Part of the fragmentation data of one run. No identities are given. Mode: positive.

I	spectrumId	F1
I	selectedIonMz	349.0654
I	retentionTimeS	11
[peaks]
164.0567/100.0
349.0653/25.8
140.0165/19.6
164.8594/15.7
122.0512/14.9
165.0598/14.8
290.0401/11.9
162.0414/9.5
112.0472/9.2
147.0357/8.3
80.9189/8.2
332.0411/7.7
280.0354/6.4
307.0597/6.1

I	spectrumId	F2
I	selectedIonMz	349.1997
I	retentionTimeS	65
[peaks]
164.1196/100.0
349.2003/21.2
290.1498/15.6
165.1220/15.0
147.0925/12.7
122.0970/11.0
332.1841/10.1
238.1319/8.1
105.0712/8.0
258.2811/6.5
116.0672/6.4
123.0809/5.8
280.1431/5.6
175.1058/5.5

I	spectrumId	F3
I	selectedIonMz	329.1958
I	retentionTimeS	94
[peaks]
149.0610/100.0
269.0417/13.2
282.2050/12.3
105.0351/12.1
109.0620/11.9
153.0304/11.9
178.0589/11.9
250.1645/11.8
302.9664/11.2
142.9790/10.6
225.0150/10.6
225.1164/10.6
288.9704/10.6
233.0164/9.7

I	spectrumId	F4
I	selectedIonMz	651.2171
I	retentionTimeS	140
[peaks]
337.1072/100.0
456.8379/22.1
493.8906/14.0
609.1450/13.0
257.1514/12.7
485.2437/12.3
614.2629/12.3
367.2145/12.1
449.8376/11.7
497.6527/11.7
298.0972/11.5
217.1006/11.0
251.1495/10.8
338.1067/10.8

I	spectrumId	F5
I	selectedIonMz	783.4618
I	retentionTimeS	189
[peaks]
314.1735/100.0
442.3059/26.6
470.2933/24.3
315.1709/23.4
268.1653/22.1
165.1353/15.3
547.9427/14.7
732.0692/14.7
258.1469/14.0
354.2352/14.0
385.2108/13.8
357.2480/13.6
485.2831/13.6
295.8363/13.2

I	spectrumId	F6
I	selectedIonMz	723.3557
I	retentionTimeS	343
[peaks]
723.3536/100.0
337.1033/10.9
338.1112/10.5
359.1802/10.5
82.0775/9.6
387.2200/9.6
562.3820/9.6
413.2263/8.6
263.1468/8.5
367.2426/8.3
369.2934/8.3
411.2084/8.3
345.2097/8.1
130.0598/7.6

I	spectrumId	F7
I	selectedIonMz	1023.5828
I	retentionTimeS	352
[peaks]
535.2900/100.0
536.2904/61.2
511.2889/53.7
351.2533/39.8
512.2919/32.3
537.2920/18.6
535.3385/18.4
140.1197/16.2
260.2079/15.6
527.2540/14.6
350.1653/12.1
517.0116/11.5
243.0629/11.3
349.0799/11.3

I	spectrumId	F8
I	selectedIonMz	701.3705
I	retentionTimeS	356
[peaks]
701.3715/100.0
539.3125/8.4
264.2383/8.0
359.1747/6.4
389.2366/5.1
329.1649/4.8
263.2377/4.6
337.1060/4.3
123.1514/3.9
151.1477/3.9
185.0707/3.7
227.1100/3.7
359.2173/3.7
151.0866/3.4

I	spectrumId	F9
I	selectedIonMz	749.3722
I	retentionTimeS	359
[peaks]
749.3752/100.0
349.2729/49.6
389.2680/28.4
331.2650/28.1
383.2154/23.6
302.1539/18.9
92.0465/18.7
367.2223/18.4
373.0082/18.2
346.0266/17.5
587.3403/17.0
149.1359/16.8
213.0776/16.1
257.9362/16.1

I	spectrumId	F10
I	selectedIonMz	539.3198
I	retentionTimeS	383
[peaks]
539.3209/100.0
269.2279/13.2
250.1050/11.9
101.0583/10.8
135.1182/10.7
277.1822/10.1
203.1808/9.8
145.1014/9.5
247.0931/9.4
246.1504/9.2
494.2580/9.1
341.1743/8.8
91.0557/8.6
259.0871/8.5

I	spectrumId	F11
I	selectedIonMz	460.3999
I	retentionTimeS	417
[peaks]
460.3997/100.0
218.1404/12.0
341.1851/8.6
143.0718/6.3
198.0997/6.2
113.0166/5.8
81.0704/5.7
369.2441/5.3
402.3495/5.1
171.8255/5.0
423.2358/4.9
144.0972/4.8
397.3452/4.8
135.1228/4.8

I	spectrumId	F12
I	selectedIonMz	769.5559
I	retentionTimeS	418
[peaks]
403.2811/100.0
405.2341/71.7
401.2693/41.2
402.2729/25.0
404.2845/21.5
406.2390/21.5
371.2537/20.6
389.2621/18.1
399.2512/17.0
390.2744/16.9
319.1835/12.6
337.1048/12.6
423.2470/12.0
372.2610/10.8

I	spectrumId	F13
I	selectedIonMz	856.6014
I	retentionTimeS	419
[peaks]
490.3282/100.0
488.3128/90.2
445.2686/83.2
489.3146/71.0
447.2817/43.4
510.2973/34.4
448.2980/27.9
511.2975/27.7
466.3280/27.4
176.9927/21.4
389.2663/21.1
428.2557/20.7
446.2650/18.7
220.0334/17.9

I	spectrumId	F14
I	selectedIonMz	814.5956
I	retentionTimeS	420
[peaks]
349.2743/100.0
466.3276/47.3
350.2759/34.2
467.3316/14.2
312.3238/13.9
294.3134/10.5
468.3369/7.9
488.3063/6.5
351.2828/5.0
295.3206/4.1
448.3139/4.1
445.2650/3.8
469.9782/3.6
155.0084/3.5

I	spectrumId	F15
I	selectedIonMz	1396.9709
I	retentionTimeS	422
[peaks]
466.3294/100.0
467.3318/30.0
931.6500/18.6
488.3109/15.4
468.3393/13.8
933.6584/8.7
448.3245/7.7
469.3582/7.0
489.3086/5.9
504.3531/5.8
510.2901/5.8
932.6443/4.4
195.1948/4.4
343.2255/4.3

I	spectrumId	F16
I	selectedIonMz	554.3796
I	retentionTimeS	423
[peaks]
258.1125/100.0
104.1088/72.4
240.1011/65.5
125.0001/55.9
181.0273/49.1
86.0983/48.3
520.3759/29.6
259.1166/17.7
184.0782/15.3
224.1051/13.4
247.1366/11.7
260.1053/11.7
147.0796/11.6
209.0749/11.0

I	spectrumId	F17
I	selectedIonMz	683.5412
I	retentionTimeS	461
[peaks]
353.2668/100.0
354.2699/21.7
351.2310/10.8
352.2303/7.9
355.2259/7.3
354.3067/6.7
357.2592/5.2
337.1148/5.1
597.3735/4.8
367.1952/4.4
99.0816/4.3
109.1304/4.2
435.3392/4.1
181.0285/4.0

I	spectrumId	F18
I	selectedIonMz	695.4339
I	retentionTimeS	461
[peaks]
367.1938/100.0
337.1045/34.1
368.1967/21.9
385.2770/16.9
351.2249/14.9
373.2216/14.9
369.2434/12.7
370.2349/12.0
497.3641/11.6
217.1297/11.3
365.2855/11.0
301.1351/10.6
544.3718/10.5
271.1158/10.2

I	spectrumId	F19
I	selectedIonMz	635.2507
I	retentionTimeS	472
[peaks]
635.2469/100.0
544.2106/97.3
575.2361/45.6
545.2257/36.2
255.0747/31.0
546.2136/27.7
193.1263/22.8
548.1993/22.8
353.2342/22.2
163.1163/21.9
91.0558/21.6
172.9898/21.3
497.2593/19.8
152.0046/18.8

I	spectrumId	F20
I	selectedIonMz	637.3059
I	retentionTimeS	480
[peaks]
581.2440/100.0
582.2479/41.9
393.0889/34.5
637.3087/31.6
525.1798/29.8
526.1818/23.1
337.0247/17.0
239.0481/15.3
527.1930/10.4
581.3176/10.2
469.1184/9.5
147.0798/9.4
313.2694/8.2
583.2460/7.4

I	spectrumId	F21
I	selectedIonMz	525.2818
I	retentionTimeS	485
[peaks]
525.2836/100.0
341.3069/21.2
151.0110/20.3
177.0710/18.7
133.0856/17.4
99.0818/16.8
239.1095/16.8
184.0701/16.2
523.3002/14.7
121.1042/14.5
152.0059/14.5
180.1260/14.5
211.0456/14.3
213.1154/14.1

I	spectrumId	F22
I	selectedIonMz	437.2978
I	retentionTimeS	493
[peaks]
437.3043/100.0
93.0716/25.2
185.0087/17.6
166.0563/16.9
217.1622/16.7
202.0132/16.2
124.0866/15.8
81.0722/15.1
105.0719/14.9
406.2623/14.9
177.9476/14.6
196.9737/14.6
99.0481/14.4
147.1110/14.4

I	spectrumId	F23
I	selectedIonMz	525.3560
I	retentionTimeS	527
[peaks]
525.3561/100.0
523.2986/23.7
341.2973/22.6
117.0913/18.5
523.6013/17.8
247.2435/16.7
485.9897/16.2
523.4285/14.9
184.0613/14.7
483.3116/14.7
152.1517/14.4
355.2696/14.4
161.0916/14.2
208.2140/14.2

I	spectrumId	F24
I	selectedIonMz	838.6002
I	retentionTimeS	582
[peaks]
838.5981/100.0
201.0379/42.8
446.3597/39.8
376.3210/26.3
313.1243/25.5
203.0512/21.9
656.4310/21.9
668.4351/21.7
639.4135/20.9
638.4219/20.2
185.0383/19.6
203.1278/19.6
202.0400/19.4
376.2746/19.1

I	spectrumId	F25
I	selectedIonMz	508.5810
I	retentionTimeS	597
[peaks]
508.5825/100.0
208.8938/13.6
371.1561/13.1
469.3564/12.9
285.8195/12.0
333.1767/11.8
93.0715/11.5
365.1471/11.0
170.9639/10.7
152.0067/10.4
159.1168/10.4
222.9771/9.6
372.1678/9.4
184.8984/9.3

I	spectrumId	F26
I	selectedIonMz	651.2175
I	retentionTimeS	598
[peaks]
337.1050/100.0
338.1078/29.4
178.1225/12.7
294.0597/12.7
161.0407/12.1
407.4449/11.8
145.0974/11.4
189.1110/11.4
251.1211/11.4
275.0777/10.7
264.8489/10.4
285.8397/10.4
463.2888/10.4
112.0865/9.7

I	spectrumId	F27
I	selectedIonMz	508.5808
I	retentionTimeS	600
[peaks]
508.5836/100.0
349.1618/14.8
271.2766/14.3
143.0313/14.1
190.0203/13.4
242.2796/13.4
400.1433/13.2
167.0208/13.0
151.0036/12.7
216.9220/12.3
103.0765/11.8
184.8843/11.8
268.8559/11.8
302.9664/11.8

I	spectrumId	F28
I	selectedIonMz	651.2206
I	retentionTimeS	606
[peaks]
337.1076/100.0
254.0568/19.2
309.0245/17.8
249.1789/17.1
184.8983/16.4
162.9996/16.1
133.0881/15.6
149.9895/15.6
209.1157/15.6
80.9471/15.4
345.2884/15.4
435.2662/15.2
313.2073/14.5
339.1154/14.3

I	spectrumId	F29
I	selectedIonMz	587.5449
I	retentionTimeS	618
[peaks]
587.5466/100.0
135.0023/29.7
107.0904/18.8
121.0663/16.6
274.0727/16.6
403.2781/15.7
392.0209/15.3
315.0556/14.9
129.0618/14.2
147.0167/14.2
387.1949/14.2
273.1291/14.0
531.4381/14.0
517.1828/13.7

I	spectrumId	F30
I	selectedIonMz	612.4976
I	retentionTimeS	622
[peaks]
612.4965/100.0
216.9226/18.7
281.3082/16.9
205.0965/16.5
415.3200/16.5
237.9495/16.0
310.3117/15.8
133.0858/15.6
108.0041/14.7
243.9632/14.7
167.0923/13.8
214.0629/13.8
227.2066/13.8
179.1140/13.4

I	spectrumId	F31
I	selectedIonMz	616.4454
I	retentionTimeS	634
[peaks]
558.4843/100.0
559.4900/33.5
239.1497/14.9
306.6909/14.9
208.0791/14.7
348.1232/14.7
159.0293/14.5
613.3352/14.3
73.9103/14.1
82.9516/13.6
191.0160/13.6
273.1037/13.4
355.1495/13.4
230.8675/13.2

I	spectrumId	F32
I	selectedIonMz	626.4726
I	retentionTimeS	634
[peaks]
558.4856/100.0
559.4894/41.7
560.4976/16.7
274.1197/16.3
521.4003/15.0
108.9771/14.1
623.4629/13.7
206.8956/12.8
337.1003/12.6
256.8257/12.4
314.1470/12.4
536.4650/12.4
133.0887/12.2
315.1943/12.2

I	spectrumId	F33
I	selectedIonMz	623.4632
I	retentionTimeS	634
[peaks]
558.4821/100.0
521.4025/54.3
559.4851/37.3
621.4399/21.8
623.4687/20.5
226.9496/19.5
143.0720/17.5
220.9489/16.8
162.0567/16.1
123.0414/15.2
507.4393/15.2
449.2929/14.6
508.1336/14.6
93.0679/14.3

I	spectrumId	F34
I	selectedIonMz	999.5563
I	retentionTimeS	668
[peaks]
337.1074/100.0
338.1106/39.9
339.1053/9.6
129.0509/9.4
338.1507/8.8
230.9822/8.6
190.0227/8.5
265.0952/8.4
218.9206/8.2
803.9177/7.8
266.8490/7.7
643.6245/7.6
713.8239/7.6
491.8922/7.4

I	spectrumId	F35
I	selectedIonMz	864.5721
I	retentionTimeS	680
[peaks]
806.6099/100.0
807.6166/46.9
808.6234/19.4
407.2528/13.8
401.2976/12.4
314.0305/11.5
808.7887/11.5
214.0306/11.3
190.0254/10.9
516.1720/10.8
292.0810/10.6
351.1447/10.6
203.1281/10.2
216.9197/10.2

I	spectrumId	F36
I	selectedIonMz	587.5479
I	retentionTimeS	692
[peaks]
587.5500/100.0
335.0848/33.8
585.4836/33.8
585.5336/32.4
499.4066/31.4
311.1453/30.5
329.0645/29.1
349.2814/28.6
189.0130/28.2
497.4052/28.2
459.3322/27.7
210.0507/27.2
305.2559/27.2
176.1096/26.8

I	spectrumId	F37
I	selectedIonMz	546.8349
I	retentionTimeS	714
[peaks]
216.9217/100.0
233.0292/76.2
226.9513/67.2
211.1234/59.0
121.0997/53.3
139.0746/51.7
235.0907/51.7
88.9679/50.8
162.9966/50.8
318.1151/50.8
95.0863/49.2
135.0107/48.4
140.1056/48.4
253.0779/48.4

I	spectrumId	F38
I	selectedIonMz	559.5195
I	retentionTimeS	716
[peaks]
559.5172/100.0
158.9618/33.0
226.9581/23.5
163.0108/18.4
162.0569/17.2
156.0555/17.0
393.3069/16.1
295.0822/15.8
147.0134/15.6
168.0443/15.6
314.1932/14.9
99.0958/14.6
150.1381/14.6
259.2411/14.4

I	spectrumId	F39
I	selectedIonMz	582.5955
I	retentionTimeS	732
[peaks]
282.2820/100.0
299.3042/46.9
281.2998/24.0
580.5010/22.2
190.0150/22.0
283.2859/21.2
161.9735/14.5
206.8998/14.5
210.0829/13.0
310.3121/13.0
421.1336/13.0
177.1033/12.8
253.2687/12.6
259.3214/12.6

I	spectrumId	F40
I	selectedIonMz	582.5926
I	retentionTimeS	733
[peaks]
282.2803/100.0
299.3056/40.6
579.4930/31.1
580.4973/25.2
537.5293/23.0
281.3040/22.6
226.9475/20.0
300.3044/20.0
283.2798/19.8
263.1212/15.4
98.9255/14.7
82.9425/14.6
123.1184/14.6
158.9672/14.6

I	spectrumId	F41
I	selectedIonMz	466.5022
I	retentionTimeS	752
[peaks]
466.5013/100.0
251.1282/18.7
89.0807/17.0
338.8693/16.3
82.9463/15.6
105.0722/14.3
165.9747/14.3
202.2285/13.4
309.3041/13.0
355.0075/13.0
87.9809/12.8
125.0206/12.6
205.0908/12.1
227.9503/12.1

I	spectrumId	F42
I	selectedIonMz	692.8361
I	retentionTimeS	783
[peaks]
216.9221/100.0
226.9521/76.0
218.9183/46.5
283.2620/24.9
233.0258/24.6
352.8940/24.0
284.9091/22.2
229.9530/21.1
389.9152/20.2
359.9188/19.6
309.9331/19.0
158.9679/18.7
227.9498/18.1
344.9332/18.1

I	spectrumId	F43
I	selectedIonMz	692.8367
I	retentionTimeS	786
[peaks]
226.9517/100.0
216.9241/45.9
352.8997/23.8
354.9046/22.0
362.9308/18.5
227.9540/17.5
158.9649/14.9
302.9596/12.6
342.8614/12.0
302.2300/11.6
343.1375/11.6
166.0921/10.8
271.0606/10.8
238.8513/10.7

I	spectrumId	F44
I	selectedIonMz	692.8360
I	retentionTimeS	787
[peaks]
226.9516/100.0
216.9236/37.5
218.9213/29.9
158.9676/21.3
352.8969/18.5
394.9198/13.0
80.9487/12.1
441.0741/11.4
286.9095/11.3
383.2085/11.3
416.9654/11.3
430.9081/11.3
680.6736/11.1
422.8922/10.9

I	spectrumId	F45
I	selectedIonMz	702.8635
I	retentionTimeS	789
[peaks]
226.9541/100.0
294.9445/23.9
362.9357/23.2
158.9651/21.7
430.9136/20.1
569.1629/17.7
97.8569/15.1
645.2979/14.4
352.9088/14.2
107.9667/14.0
173.0262/13.3
291.8874/12.3
663.2579/12.3
435.9085/12.0

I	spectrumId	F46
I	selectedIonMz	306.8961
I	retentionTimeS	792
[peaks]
207.1253/100.0
165.1121/22.0
208.1057/17.3
148.0887/17.0
249.1348/17.0
194.0111/11.2
258.8951/11.1
159.0919/10.7
171.0812/10.7
305.1570/10.6
149.0778/10.1
265.0790/10.1
109.1431/9.8
167.8852/9.8

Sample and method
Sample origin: Porites
Instrument: maXis
Study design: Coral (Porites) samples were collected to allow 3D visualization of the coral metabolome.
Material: coral tissue
Study: 3D Coral Metabolomics
